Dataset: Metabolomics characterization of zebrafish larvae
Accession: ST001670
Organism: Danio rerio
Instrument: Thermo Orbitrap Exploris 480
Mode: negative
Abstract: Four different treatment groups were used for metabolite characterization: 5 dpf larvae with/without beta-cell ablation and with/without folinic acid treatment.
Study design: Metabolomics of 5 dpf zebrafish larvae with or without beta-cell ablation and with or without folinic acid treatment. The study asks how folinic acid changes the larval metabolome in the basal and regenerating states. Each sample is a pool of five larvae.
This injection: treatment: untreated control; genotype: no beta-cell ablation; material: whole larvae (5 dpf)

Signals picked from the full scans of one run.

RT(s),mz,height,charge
126,343.158,4.0e5,-
126,372.185,3.7e5,1
126,272.096,3.1e5,-
126,302.107,3.0e5,1
126,343.086,2.7e5,-
126,362.090,2.7e5,-
126,195.139,2.7e5,-
126,474.216,2.5e5,1
126,326.122,1.8e5,-
126,255.033,1.4e5,-
126,271.101,1.3e5,-
126,797.559,1.2e5,-
126,284.096,1.0e5,-
126,188.039,8.6e4,-
126,443.230,7.5e4,-
126,288.055,7.3e4,-
126,112.015,6.8e4,-
126,324.128,6.3e4,-
126,466.227,6.1e4,-
126,150.042,5.4e4,-
127,137.024,4.1e5,-
127,527.268,1.4e5,1
127,362.106,1.3e5,-
127,305.125,9.0e4,-
127,446.258,7.6e4,-
127,160.935,7.5e4,-
127,470.222,5.5e4,-
127,234.158,5.3e4,-
128,254.982,6.3e5,-
128,364.216,4.2e5,1
128,341.160,3.5e5,1
128,449.150,2.7e5,-
128,224.541,2.3e5,-
128,360.185,2.0e5,-
128,159.066,1.9e5,-
128,423.221,1.8e5,-
128,236.079,1.8e5,-
128,232.051,1.5e5,-
128,256.029,1.4e5,-
128,148.907,1.1e5,-
128,363.209,1.0e5,-
128,509.231,9.9e4,-
128,298.112,9.2e4,-
128,229.181,8.7e4,-
128,216.854,8.4e4,-
128,241.087,7.7e4,-
128,115.076,7.6e4,-
128,237.871,7.3e4,-
128,464.105,7.3e4,-
128,420.242,7.1e4,-
128,347.173,7.1e4,-
128,132.900,7.0e4,-
128,395.220,7.0e4,-
128,203.076,6.5e4,-
128,236.060,6.1e4,-
128,369.301,5.8e4,-
128,190.949,5.8e4,-
128,162.023,5.6e4,-
128,197.009,5.6e4,-
129,348.185,6.1e5,-
129,303.233,4.5e5,-
129,275.165,4.4e5,1
129,277.217,3.2e5,1
129,442.227,2.1e5,-
129,271.155,2.0e5,-
129,223.134,1.8e5,-
129,315.233,1.3e5,-
129,332.154,1.2e5,-
129,275.202,9.5e4,-
129,525.252,8.4e4,-
129,224.804,8.4e4,-
129,243.197,8.3e4,-
129,267.087,8.0e4,-
129,77.015,7.8e4,-
129,296.096,1.7e5,-
129,239.108,1.2e5,-
129,271.191,6.8e4,-
129,283.243,6.5e4,-
130,311.259,1.9e5,-
130,254.221,1.1e5,-
130,135.895,1.1e5,-
130,368.130,1.1e5,-
130,82.954,6.7e4,-
130,121.016,6.4e4,-
130,341.270,5.8e4,-
130,244.986,5.5e4,-
131,295.228,5.8e5,-
131,591.390,4.6e5,1
131,136.892,3.3e5,-
131,283.228,3.1e5,-
131,357.149,2.5e5,-
131,207.103,2.3e5,-
131,293.211,2.1e5,-
131,172.016,1.7e5,-
131,193.160,1.7e5,-
131,271.933,1.6e5,-
131,269.140,1.4e5,-
131,778.420,1.1e5,-
131,251.093,1.0e5,-
131,339.290,9.4e4,-
131,124.991,8.3e4,-
131,242.221,8.0e4,-
132,322.239,9.9e4,-
132,213.186,2.3e5,-
132,295.134,1.3e5,-
132,313.275,1.1e5,-
132,485.069,9.6e4,-
132,778.513,7.6e4,-
133,577.374,6.1e5,1
133,375.052,6.0e5,1
133,299.259,5.5e5,1
133,253.217,5.5e5,-
133,313.181,5.1e5,-
133,241.217,4.9e5,-
133,227.997,4.9e5,-
133,220.147,4.8e5,-
133,199.170,4.7e5,-
133,305.249,4.5e5,1
133,164.074,3.1e5,-
133,207.139,2.7e5,-
133,270.207,2.7e5,-
133,249.186,2.6e5,-
133,244.138,2.5e5,-
133,267.160,1.9e5,-
133,351.221,1.8e5,-
133,392.211,1.5e5,-
133,267.196,1.5e5,-
133,281.212,1.4e5,-
133,403.066,1.2e5,-
133,193.123,1.1e5,-
133,285.244,1.1e5,-
133,253.181,1.1e5,-
133,389.091,1.0e5,-
133,331.150,9.1e4,-
133,393.101,8.3e4,-
133,484.237,8.0e4,-
133,153.981,7.7e4,-
133,235.170,7.4e4,-
133,118.016,7.3e4,-
133,641.382,6.4e4,-
133,171.066,5.9e4,-
133,201.113,5.6e4,-
134,260.060,4.8e5,-
134,545.278,4.7e5,-
134,265.181,3.2e5,-
134,246.081,2.8e5,-
134,194.906,2.6e5,-
134,281.176,2.6e5,-
134,264.091,2.4e5,-
134,440.211,2.3e5,-
134,227.129,2.3e5,-
134,370.133,2.2e5,-
134,301.239,2.1e5,-
134,445.280,2.1e5,-
134,388.156,2.1e5,1
134,431.265,2.1e5,-
134,267.233,1.9e5,-
134,365.270,1.9e5,-
134,294.081,1.8e5,-
134,257.176,1.8e5,-
134,185.155,1.8e5,-
134,346.133,1.7e5,-
134,215.165,1.7e5,-
134,767.488,1.6e5,-
134,297.207,1.6e5,-
134,306.138,1.5e5,-
134,355.264,1.5e5,-
134,309.207,1.5e5,-
134,389.068,1.4e5,-
134,180.034,1.3e5,-
134,173.007,1.3e5,-
134,209.097,1.2e5,-
134,163.113,1.2e5,-
134,358.170,1.2e5,-
134,459.296,1.1e5,-
134,79.958,1.1e5,-
134,215.129,8.2e4,-
134,228.993,7.2e4,-
134,353.161,6.9e4,-
134,362.164,6.6e4,-
134,323.221,5.7e4,-
134,256.192,5.5e4,-
134,429.250,5.4e4,-
134,350.161,1.6e5,-
134,100.934,1.2e5,-
134,144.923,8.1e4,-
134,519.203,7.2e4,-
135,317.212,1.9e5,-
135,256.065,1.9e5,-
135,285.126,1.1e5,-
135,621.400,1.1e5,-
135,239.165,9.8e4,-
135,366.156,8.5e4,-
135,394.226,6.5e4,-
136,291.160,6.1e5,-
136,323.186,5.6e5,-
136,356.171,5.4e5,-
136,315.197,5.1e5,1
136,267.091,5.0e5,-
136,434.266,3.8e5,1
136,197.097,3.7e5,-
136,211.134,3.4e5,-
136,279.160,3.4e5,1
136,216.562,3.1e5,-
136,388.180,3.0e5,-
136,225.150,3.0e5,-
136,307.192,2.8e5,-
136,295.155,2.7e5,-
136,269.176,2.7e5,-
136,371.066,2.6e5,1
136,236.096,2.6e5,-
136,630.485,2.4e5,1
136,132.827,2.1e5,-
136,307.155,1.9e5,-
136,359.167,1.7e5,-
136,339.181,1.6e5,-
136,546.282,1.4e5,-
136,263.165,1.3e5,-
136,369.192,1.3e5,-
136,321.063,1.3e5,-
136,613.303,1.3e5,-
136,399.006,1.2e5,-
136,599.288,1.2e5,-
136,247.134,1.2e5,-
136,247.170,1.1e5,-
136,668.401,1.1e5,-
136,221.082,1.1e5,-
136,794.506,1.0e5,-
136,312.190,9.5e4,-
136,132.823,9.1e4,-
136,251.165,8.8e4,-
136,164.035,8.7e4,-
136,356.084,8.1e4,-
136,289.181,7.9e4,-
136,693.449,7.8e4,-
136,158.939,6.9e4,-
136,91.030,5.9e4,-
136,290.050,3.6e5,-
136,241.108,1.6e5,-
136,177.092,1.4e5,-
137,224.027,2.7e5,-
137,366.193,2.4e5,-
137,115.004,1.9e5,-
137,282.065,1.6e5,-
137,129.019,1.2e5,-
137,179.071,9.5e4,-
137,199.018,8.9e4,-
137,210.150,8.4e4,-
137,110.000,7.8e4,-
137,212.101,7.0e4,-
137,754.604,6.9e4,-
138,437.241,6.1e5,1
138,240.058,5.9e5,-
138,241.056,4.8e5,-
138,233.155,3.9e5,-
138,158.061,2.7e5,-
138,456.203,2.6e5,-
138,193.087,2.2e5,-
138,293.049,2.1e5,-
138,225.025,1.9e5,-
138,166.040,1.5e5,-
138,616.276,1.4e5,-
138,257.212,1.3e5,-
138,793.502,1.3e5,-
138,315.058,1.3e5,-
138,284.195,1.2e5,-
138,149.010,1.2e5,-
138,623.416,5.6e4,-
138,157.123,5.7e5,-
138,183.103,4.9e5,-
138,146.966,2.5e5,-
138,220.088,1.5e5,-
138,195.103,1.5e5,-
138,206.155,8.7e4,-
138,121.016,8.3e4,-
138,162.914,8.0e4,-
138,97.611,7.6e4,-
138,324.181,7.6e4,-
138,302.088,7.5e4,-
138,167.108,7.4e4,-
138,528.069,6.9e4,-
138,201.150,6.1e4,-
138,179.108,5.8e4,-
139,110.976,3.1e5,-
139,138.020,2.8e5,-
139,173.495,1.2e5,-
139,315.011,8.0e4,-
139,152.035,7.2e4,-
139,266.071,6.0e4,-
139,251.071,5.9e4,-
139,132.900,5.4e4,-
140,79.030,4.9e5,-
140,151.113,1.4e5,-
140,167.038,8.4e4,-
140,457.206,8.2e4,-
140,299.150,5.6e4,-
140,491.207,6.4e5,1
140,283.109,5.8e5,1
140,757.614,5.8e5,-
140,241.145,5.7e5,1
140,428.184,5.6e5,1
140,254.049,5.2e5,-
140,211.098,4.8e5,-
140,227.165,4.6e5,1
140,373.045,4.1e5,1
140,292.122,4.0e5,1
140,852.482,3.7e5,1
140,756.611,3.7e5,-
140,234.081,2.7e5,-
140,332.038,2.6e5,-
140,199.134,2.5e5,-
140,324.254,2.5e5,-
140,448.174,2.5e5,1
140,243.197,2.3e5,-
140,209.118,1.9e5,-
140,196.134,1.6e5,-
140,336.149,1.5e5,-
140,447.064,1.5e5,-
140,158.993,1.4e5,-
140,431.184,1.4e5,-
140,221.118,1.4e5,-
140,330.138,1.3e5,-
140,248.166,1.2e5,-
140,315.254,1.2e5,-
140,347.996,1.2e5,-
140,182.046,1.2e5,-
140,188.952,1.1e5,-
140,454.051,1.1e5,-
140,357.280,9.9e4,-
140,198.122,9.9e4,-
140,155.071,9.7e4,-
140,280.122,9.7e4,-
140,483.273,9.2e4,-
140,390.196,8.4e4,-
140,554.203,8.4e4,-
140,452.214,8.3e4,-
140,190.949,7.9e4,-
140,226.145,7.9e4,-
140,243.087,7.8e4,-
140,149.994,7.5e4,-
140,313.166,7.3e4,-
140,219.103,6.8e4,-
140,197.061,6.0e4,-
140,784.634,5.9e4,-
141,169.087,3.2e5,-
141,97.612,2.0e5,-
141,403.234,2.0e5,1
141,755.607,1.8e5,-
141,719.465,1.5e5,-
141,481.236,1.3e5,1
141,97.724,1.0e5,-
141,299.223,9.8e4,-
141,268.156,6.9e4,-
142,389.218,3.9e5,1
142,249.088,3.5e5,1
142,252.088,8.6e4,-
142,156.963,7.5e4,-
142,149.024,6.7e4,-
142,332.117,6.3e4,-
142,444.188,5.2e5,1
142,300.055,2.3e5,-
142,328.043,1.8e5,-
142,192.067,1.7e5,-
142,263.023,1.1e5,-
142,199.098,5.5e4,-
143,216.031,4.0e5,-
143,208.047,1.7e5,-
143,162.056,8.8e4,-
143,249.023,8.3e4,-
143,186.544,7.1e4,-
143,196.910,6.2e4,-
144,225.062,9.3e4,-
145,241.039,4.8e5,-
145,187.134,1.8e5,-
145,785.637,9.0e4,-
145,287.045,7.4e4,-
145,211.046,6.4e4,-
145,161.894,5.8e4,-
145,144.045,5.9e5,1
145,294.138,4.7e5,1
145,121.030,4.7e5,1
145,209.554,4.5e5,2
145,285.207,4.3e5,1
145,255.160,4.0e5,1
145,220.065,4.0e5,-
145,417.228,3.6e5,1
145,306.138,2.6e5,-
145,444.275,2.3e5,1
145,194.906,1.9e5,-
145,364.180,1.6e5,-
145,300.026,1.5e5,-
145,380.033,1.5e5,-
145,301.023,1.3e5,-
145,225.008,1.3e5,-
145,397.187,1.3e5,-
145,400.144,1.3e5,-
145,223.077,1.3e5,-
145,229.181,1.2e5,-
145,164.035,1.2e5,-
145,318.174,1.1e5,-
